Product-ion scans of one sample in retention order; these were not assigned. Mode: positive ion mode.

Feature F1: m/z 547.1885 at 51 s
mz                 RelativeIntensity
337.1000           100
338.1013           24
233.0750           13
339.1066           4

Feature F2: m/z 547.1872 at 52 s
mz                 RelativeIntensity
337.1049           100
338.1068           31
233.0654           17
339.0952           5
338.0474           3
233.0060           3
366.1518           2
336.3396           2
339.0457           2

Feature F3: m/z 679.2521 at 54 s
mz                 RelativeIntensity
365.1311           100
337.1002           52
366.1324           23
338.1039           11
367.1321           10
339.1097           4
331.2076           4
109.0895           3
420.0290           2
362.1638           2

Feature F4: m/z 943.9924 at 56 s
mz                 RelativeIntensity
943.9941           100
424.3952           11
337.1046           10
277.0871           9
798.0056           8
778.6602           8
698.1863           8
441.9374           7
674.2507           7
403.2198           6
545.7811           6
339.2138           6
917.9858           6
751.2703           6

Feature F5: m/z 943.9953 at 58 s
mz                 RelativeIntensity
943.9935           100
784.2432           3
565.9497           3
606.9929           3
940.9753           3
260.9300           3
632.3107           3
889.1682           3
451.9512           2
673.2341           2
432.9171           2
828.9656           1

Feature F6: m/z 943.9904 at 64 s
mz                 RelativeIntensity
943.9940           100
389.1521           6
412.9509           6
545.9485           5
568.8484           5
738.8823           4
635.2380           3
809.2951           3
848.1142           3
941.5145           3
515.2635           3
728.2274           3
677.8791           3
849.6262           2

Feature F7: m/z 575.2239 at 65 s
mz                 RelativeIntensity
337.0991           100
365.1308           71
261.1044           34
338.1043           20
366.1421           16
337.0542           13
262.1003           7
233.0652           6
367.1305           5
247.9323           4
233.0875           4
337.1589           3
106.0415           3
261.0535           3

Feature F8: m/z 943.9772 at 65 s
mz                 RelativeIntensity
943.9869           100
733.7602           11
545.9168           10
565.9343           9
316.8233           8
832.1823           8
565.8486           7
660.3001           6
220.9367           6
523.9208           6
433.9521           6
823.1617           6
470.9508           5
453.0326           3

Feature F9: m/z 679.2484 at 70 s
mz                 RelativeIntensity
365.1330           100
337.1054           40
366.1384           28
338.1103           13
365.0637           5
367.1392           4
339.1418           2
425.1761           2
337.0267           2
316.1257           2

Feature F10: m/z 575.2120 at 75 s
mz                 RelativeIntensity
365.1341           100
337.1037           75
261.1060           29
338.1017           16
366.1474           13
262.1139           7
233.0802           6
243.0889           5
260.1104           4
376.1066           4
233.0270           4
531.2941           4
367.1587           4
339.1030           3

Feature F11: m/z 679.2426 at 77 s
mz                 RelativeIntensity
365.1307           100
337.1015           54
366.1401           13
338.0995           11
338.0318           3
366.2233           3
312.9822           3
243.0974           2
329.1590           2
164.0779           2
339.1126           2
366.0475           2
364.9837           2

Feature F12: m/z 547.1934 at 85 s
mz                 RelativeIntensity
337.1003           100
338.1070           26
233.0782           18
233.0393           5
339.1079           4
234.0804           3
336.9859           3
337.0298           2

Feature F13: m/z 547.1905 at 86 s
mz                 RelativeIntensity
337.1055           100
233.0808           17
338.1071           14
339.0923           5
365.1205           4
337.0135           3
233.0287           3

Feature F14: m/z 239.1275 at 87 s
mz                 RelativeIntensity
163.0722           100
164.0664           28
149.0646           24
205.1708           22
105.0265           22

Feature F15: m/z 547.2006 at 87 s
mz                 RelativeIntensity
337.1026           100
338.1086           20
233.0809           11
234.0880           3
233.0154           3
339.1097           2
355.1682           2

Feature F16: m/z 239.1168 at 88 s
mz                 RelativeIntensity
163.0787           100
163.0341           29
191.9720           23
106.0376           19
163.0205           17
117.0936           12
164.0661           10

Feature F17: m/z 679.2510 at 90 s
mz                 RelativeIntensity
365.1376           100
337.1056           62
366.1366           25
338.1039           6
338.0778           6
367.1300           3
365.0248           3
243.0953           2
181.9032           2

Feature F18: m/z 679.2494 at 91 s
mz                 RelativeIntensity
365.1356           100
337.1019           49
366.1375           26
338.1085           16
365.0681           6
337.0469           6
367.1364           5
366.0739           4
443.1947           3
366.9680           2

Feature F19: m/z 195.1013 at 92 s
mz                 RelativeIntensity
195.0979           100
171.0107           28
89.0647            18
176.0935           8

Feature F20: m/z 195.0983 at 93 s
mz                 RelativeIntensity
195.0988           100
105.0326           29
151.0987           24
170.9417           17

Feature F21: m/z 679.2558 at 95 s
mz                 RelativeIntensity
365.1331           100
337.1037           51
366.1375           19
338.1004           9
367.1401           4
337.0316           2
365.0316           2

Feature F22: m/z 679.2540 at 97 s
mz                 RelativeIntensity
365.1340           100
337.1010           43
366.1412           19
367.1452           6
338.1036           6
367.1170           3
365.0042           3
339.0822           2

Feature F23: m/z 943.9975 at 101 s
mz                 RelativeIntensity
943.9910           100
321.2241           6
674.1429           6
554.3311           6
545.9269           5
941.0377           5
789.9710           4
901.8202           3
231.9914           3
541.0037           3
929.7896           3
583.2966           3
675.6083           2
545.9669           2

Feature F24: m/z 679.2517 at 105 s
mz                 RelativeIntensity
365.1344           100
337.1024           55
366.1360           19
338.1103           12
337.0484           8
367.1355           4
337.0174           3
367.1622           3

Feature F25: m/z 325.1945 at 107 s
mz                 RelativeIntensity
325.1945           100
113.1327           20
251.0121           16
223.2455           14
181.1742           14
265.2477           13
283.2646           12
223.1677           11
191.0563           10
247.2244           10
285.2820           10
284.0628           8
314.2245           8

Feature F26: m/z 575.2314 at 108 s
mz                 RelativeIntensity
365.1333           100
337.1051           85
261.1100           79
366.1152           15
233.0654           12
366.1455           10
234.0824           9
233.0833           7
367.1370           7
262.1156           7
336.3378           6
261.0595           6
338.0966           6
339.9598           4

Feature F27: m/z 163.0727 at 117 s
mz                 RelativeIntensity
163.0724           100
105.0358           45
105.0123           16

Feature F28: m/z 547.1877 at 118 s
mz                 RelativeIntensity
337.1024           100
338.1046           21
233.0706           14
339.1030           5
234.0853           5
337.0095           3
233.0352           2
234.0482           2
281.1226           2

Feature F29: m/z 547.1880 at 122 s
mz                 RelativeIntensity
337.1011           100
338.0950           16
233.0752           13
337.0441           8
338.0537           4
339.0960           3

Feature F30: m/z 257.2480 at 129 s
mz                 RelativeIntensity
257.2480           100
163.0755           55
239.1321           30
105.0403           18
215.1860           16
221.1941           16
181.1117           13
215.0107           13
103.0709           12
117.0936           12
111.1016           11
164.0813           9
247.1012           7

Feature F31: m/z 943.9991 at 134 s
mz                 RelativeIntensity
943.9907           100
424.4309           9
233.0923           7
775.0634           6
940.9324           6
443.9814           5
591.3605           5
729.3681           5
481.3067           5
453.9293           5
267.0541           4
883.0002           4
789.9450           4
279.9124           4

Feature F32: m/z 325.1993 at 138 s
mz                 RelativeIntensity
323.0793           100
297.0665           78
237.1179           76
309.1955           76
109.0989           75
171.1241           75
197.0068           60
149.1339           16

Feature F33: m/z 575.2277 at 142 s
mz                 RelativeIntensity
365.1317           100
337.1039           90
261.1020           35
366.1238           18
262.1125           14
233.0775           13
338.0942           9
339.1006           6
530.4999           5
364.1702           5
365.0310           4
305.0731           4
337.0234           4
573.3205           3

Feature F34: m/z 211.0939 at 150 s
mz                 RelativeIntensity
149.0596           100
149.0383           60
105.0333           55
211.0907           53
150.0590           39
176.9733           21
192.0944           13
106.0289           10

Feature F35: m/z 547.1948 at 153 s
mz                 RelativeIntensity
337.1025           100
233.0751           14
338.1030           14
339.1047           3
235.0786           2
234.0788           2

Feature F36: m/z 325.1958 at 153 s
mz                 RelativeIntensity
325.1979           100
285.2650           26
267.2743           21
303.0422           20
265.1896           17
307.1774           17
290.8659           16
266.2515           15
281.0514           13
309.2096           12
307.2277           11
274.9027           7
255.1097           6
311.1547           4

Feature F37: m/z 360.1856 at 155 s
mz                 RelativeIntensity
163.0739           100
164.0756           18
163.0437           16
105.0320           11
165.0771           6
344.1559           5
162.8211           4
339.1985           4
344.0153           4
149.0652           4
329.2049           4
149.0498           3
80.9447            3
340.2818           3

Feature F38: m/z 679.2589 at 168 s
mz                 RelativeIntensity
365.1350           100
337.1020           52
366.1397           22
338.1070           12
366.0887           3
367.1443           3
339.1121           3

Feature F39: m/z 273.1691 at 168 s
mz                 RelativeIntensity
158.9632           100
95.0190            85
237.1399           65
271.1290           44
181.1175           36
207.9246           33

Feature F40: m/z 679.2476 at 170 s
mz                 RelativeIntensity
365.1335           100
337.1033           57
366.1404           21
366.0926           9
338.1092           7
367.1372           4

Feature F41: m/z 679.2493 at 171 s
mz                 RelativeIntensity
365.1332           100
337.1005           58
366.1328           27
338.1062           15
367.1414           6
337.0402           3
339.1109           2
337.0080           2

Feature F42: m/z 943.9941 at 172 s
mz                 RelativeIntensity
943.9922           100
614.1398           11
636.3466           11
535.0179           9
538.9088           8
366.1364           8
311.0365           6
564.8566           6
565.9791           6
423.0384           5
711.9899           5
739.8502           5
824.9344           4
637.4020           4

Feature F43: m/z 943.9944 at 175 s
mz                 RelativeIntensity
943.9865           100
540.9681           8
942.1666           7
452.0119           7
339.0891           6
637.9203           6
249.0068           6
318.7927           6
565.9534           6
657.9564           6
563.8002           6
300.8970           5
365.1139           5
612.8317           4

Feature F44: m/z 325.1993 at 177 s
mz                 RelativeIntensity
268.2702           100
173.9828           74
232.0583           73
213.0539           67
107.0789           61
267.0570           58
136.1200           56
285.2309           56
285.0434           47
308.9002           47
115.0572           45
241.2146           43
215.0322           41
274.9210           37

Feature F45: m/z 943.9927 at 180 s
mz                 RelativeIntensity
577.1191           100
823.8729           95
424.4521           80
366.1434           78
789.9835           77
460.3651           68
337.0968           67
653.9961           67
296.9491           60
619.3514           58
722.2817           58
559.0988           55
217.0819           53
519.1223           50

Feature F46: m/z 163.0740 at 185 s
mz                 RelativeIntensity
163.0718           100
105.0329           71
122.9912           13

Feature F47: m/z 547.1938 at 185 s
mz                 RelativeIntensity
337.1031           100
338.1049           29
233.0747           14
339.1089           4
233.0180           3
338.0471           3

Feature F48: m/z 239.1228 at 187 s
mz                 RelativeIntensity
163.0728           100
239.1248           39
117.0929           26
111.1233           20
81.0669            17
105.0308           16
164.0594           16
217.0664           16
171.0055           14
211.9754           11
164.0788           11
164.2083           8

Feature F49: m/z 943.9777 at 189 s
mz                 RelativeIntensity
302.8820           100
391.0626           91
627.2078           91
640.1533           89
743.1796           88
629.7968           82
627.9153           80
738.1534           80
645.9916           78
233.0860           75
509.8800           74
649.3266           72
314.9341           63
941.9590           60

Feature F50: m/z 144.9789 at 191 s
mz                 RelativeIntensity
121.9628           100
98.0652            58
126.0980           46
122.0191           43
105.0388           31

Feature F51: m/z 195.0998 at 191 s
mz                 RelativeIntensity
195.0989           100
170.9645           18
158.7534           5

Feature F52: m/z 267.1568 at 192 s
mz                 RelativeIntensity
267.1536           100
225.0657           19
157.1589           17
252.1557           16
265.1346           15
199.0674           13
123.1179           7

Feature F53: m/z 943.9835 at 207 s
mz                 RelativeIntensity
943.9839           100
369.1778           12
536.8478           10
228.1455           10
792.0045           9
733.9937           8
291.0272           7
769.9346           7
392.8154           6
686.9874           6
337.0946           6
872.0078           5
715.1157           5
792.8829           5

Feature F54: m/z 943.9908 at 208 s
mz                 RelativeIntensity
943.9965           100
219.0968           8
448.9217           7
306.8760           5
460.6504           5
817.2324           5
233.0520           5
809.8542           4
356.9916           4
394.0138           4
537.1033           4
633.3137           4
558.7477           4
604.0886           4

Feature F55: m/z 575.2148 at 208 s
mz                 RelativeIntensity
337.1006           100
365.1313           65
261.1071           46
338.1101           26
365.0863           26
233.0763           24
366.0897           15
366.1430           15
339.1165           7
117.9987           5
337.2021           5
417.0995           4
357.2238           4
367.1360           4

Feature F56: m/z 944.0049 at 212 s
mz                 RelativeIntensity
337.0874           100
261.0866           98
327.1896           97
400.1162           97
606.7737           97
941.3618           97
902.9404           91
925.3438           89
205.1243           82
782.9540           77
247.9331           75
408.0491           70
749.3085           70
290.1555           65

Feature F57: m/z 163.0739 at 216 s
mz                 RelativeIntensity
163.0732           100
105.0164           16
105.0301           9

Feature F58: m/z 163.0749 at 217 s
mz                 RelativeIntensity
163.0761           100
105.0300           17

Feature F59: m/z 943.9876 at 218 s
mz                 RelativeIntensity
943.9820           100
236.9590           8
337.1005           5
211.1399           5
90.9765            5
229.8585           5
903.0190           5
422.8281           5
680.1054           4
745.2473           4
480.9315           4
685.2570           4
843.8843           3
832.3997           3

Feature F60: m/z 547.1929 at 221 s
mz                 RelativeIntensity
337.1030           100
338.1017           18
233.0736           11
339.1135           4
232.9976           2

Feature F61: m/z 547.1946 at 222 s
mz                 RelativeIntensity
337.1023           100
338.1041           25
233.0736           17
339.1192           4
336.9654           4

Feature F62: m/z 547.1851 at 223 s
mz                 RelativeIntensity
337.1002           100
338.1061           17
233.0731           13
337.0405           8
339.1099           4
234.0737           3

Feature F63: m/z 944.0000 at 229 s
mz                 RelativeIntensity
943.9973           100
109.0643           7
655.1509           6
117.0369           6
370.0421           6
349.2159           5
730.9578           5
201.1223           5
91.0535            5
217.0974           5
407.8705           5
522.2701           5
545.2908           5
219.1362           5

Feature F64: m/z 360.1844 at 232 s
mz                 RelativeIntensity
163.0753           100
164.0742           22
332.2184           12
193.0441           11
163.0249           10
149.0639           9
164.0355           9
223.0980           9
343.1514           9
231.0874           9
358.2643           8
313.1819           7
358.1033           6
358.2918           5

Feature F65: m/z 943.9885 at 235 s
mz                 RelativeIntensity
943.9853           100
290.9402           10
309.1255           10
209.1327           10
789.9505           10
196.1069           9
193.0944           9
271.1665           8
750.4436           8
365.1148           7
273.1501           7
370.9245           7
121.0976           7
213.0750           7

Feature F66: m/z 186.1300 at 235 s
mz                 RelativeIntensity
186.1299           100
163.1130           85
181.1206           36
163.0852           21
182.1306           19
145.1080           12
164.1118           8
181.0772           8
181.0191           7

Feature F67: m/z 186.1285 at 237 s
mz                 RelativeIntensity
186.1306           100
181.1182           43
163.1136           35
163.1031           34
145.1101           30
162.9895           22
125.0409           18
123.0446           17
181.0239           15
144.9634           14
181.9475           12
140.1078           7

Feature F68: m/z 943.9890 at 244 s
mz                 RelativeIntensity
943.9987           100
324.8103           16
391.1056           14
285.0003           13
292.8026           12
172.0138           12
227.1341           11
689.0615           11
592.6779           11
942.3713           10
261.1643           10
297.1156           9
498.3030           9
426.9784           9

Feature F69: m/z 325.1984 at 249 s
mz                 RelativeIntensity
266.2294           100
251.1210           65
136.9975           62
125.0758           60
229.9097           52
283.2590           52
115.0704           50
285.2651           47

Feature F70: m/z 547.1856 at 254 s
mz                 RelativeIntensity
337.1035           100
338.1088           21
233.0774           17
339.0883           2

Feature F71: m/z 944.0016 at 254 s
mz                 RelativeIntensity
157.0672           100
291.1425           95
784.6763           94
733.9725           92
365.1312           84
243.1688           82
399.0473           79
81.0287            76
334.1731           74
195.1040           73
250.8773           69
301.1361           68
271.1388           65
541.1833           61

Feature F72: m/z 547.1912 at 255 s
mz                 RelativeIntensity
337.1028           100
338.1024           17
233.0754           11
339.1136           5
337.0110           2
206.8762           2
338.0173           2

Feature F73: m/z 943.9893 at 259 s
mz                 RelativeIntensity
943.9872           100
157.1004           14
427.2598           13
302.1501           13
247.1139           12
329.2285           12
291.1680           11
251.1666           10
337.1042           10
403.2277           10
481.2831           10
343.1998           9
582.9290           9
265.8813           9

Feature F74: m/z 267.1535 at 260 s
mz                 RelativeIntensity
267.1541           100
249.1566           24
250.1805           16
265.1447           14
95.0808            13
265.2445           11
155.1055           8

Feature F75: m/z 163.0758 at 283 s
mz                 RelativeIntensity
163.0738           100
105.0303           12

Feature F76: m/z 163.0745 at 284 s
mz                 RelativeIntensity
163.0730           100
105.0362           47

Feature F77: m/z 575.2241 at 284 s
mz                 RelativeIntensity
337.0995           100
365.1339           91
366.1330           32
261.1032           31
365.0931           27
338.1053           20
262.1180           10
233.0805           7
337.0270           7
249.1512           6
338.3968           5
336.9557           5
407.0051           4
125.0352           4

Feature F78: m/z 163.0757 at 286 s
mz                 RelativeIntensity
163.0754           100
105.0372           55

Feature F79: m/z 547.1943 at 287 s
mz                 RelativeIntensity
337.1037           100
338.1033           23
233.0739           15
339.1049           3
213.0784           2
246.9009           2
231.0666           2

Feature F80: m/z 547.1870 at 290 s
mz                 RelativeIntensity
337.1031           100
338.1073           17
233.0793           16
234.0782           4
337.0277           3
336.9996           2

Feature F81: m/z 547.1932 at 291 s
mz                 RelativeIntensity
337.1038           100
338.1003           22
233.0758           13
337.0255           4

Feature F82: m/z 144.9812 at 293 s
mz                 RelativeIntensity
121.9654           100
131.9589           54
134.0162           36
108.0957           25
103.9464           22

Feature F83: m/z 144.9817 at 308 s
mz                 RelativeIntensity
121.9667           100
144.9811           54
121.9273           20
128.0784           13

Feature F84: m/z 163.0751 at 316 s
mz                 RelativeIntensity
163.0734           100
105.0350           46

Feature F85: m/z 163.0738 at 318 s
mz                 RelativeIntensity
163.0735           100
105.0302           21

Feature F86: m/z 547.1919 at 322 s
mz                 RelativeIntensity
337.1009           100
338.1043           21
233.0741           18
339.1027           4
338.0410           3

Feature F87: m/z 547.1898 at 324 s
mz                 RelativeIntensity
337.1025           100
233.0763           21
338.0999           19
339.0788           4
339.1053           3
234.0800           3
454.9084           2

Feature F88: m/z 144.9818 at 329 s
mz                 RelativeIntensity
121.9681           100
144.9784           64
121.9275           25
127.9785           25
103.9614           18
122.0002           12
123.0909           4

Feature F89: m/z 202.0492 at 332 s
mz                 RelativeIntensity
87.0319            100

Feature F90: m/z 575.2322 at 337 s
mz                 RelativeIntensity
365.1358           100
337.1003           49
261.1091           28
366.1430           23
337.0453           14
338.1084           12
233.0864           6
365.0706           5
262.9204           5
233.0637           5
268.8703           4
299.0840           4
399.1104           3
367.1154           3

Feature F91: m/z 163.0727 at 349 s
mz                 RelativeIntensity
163.0759           100
105.0302           15

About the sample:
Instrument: maXis
Study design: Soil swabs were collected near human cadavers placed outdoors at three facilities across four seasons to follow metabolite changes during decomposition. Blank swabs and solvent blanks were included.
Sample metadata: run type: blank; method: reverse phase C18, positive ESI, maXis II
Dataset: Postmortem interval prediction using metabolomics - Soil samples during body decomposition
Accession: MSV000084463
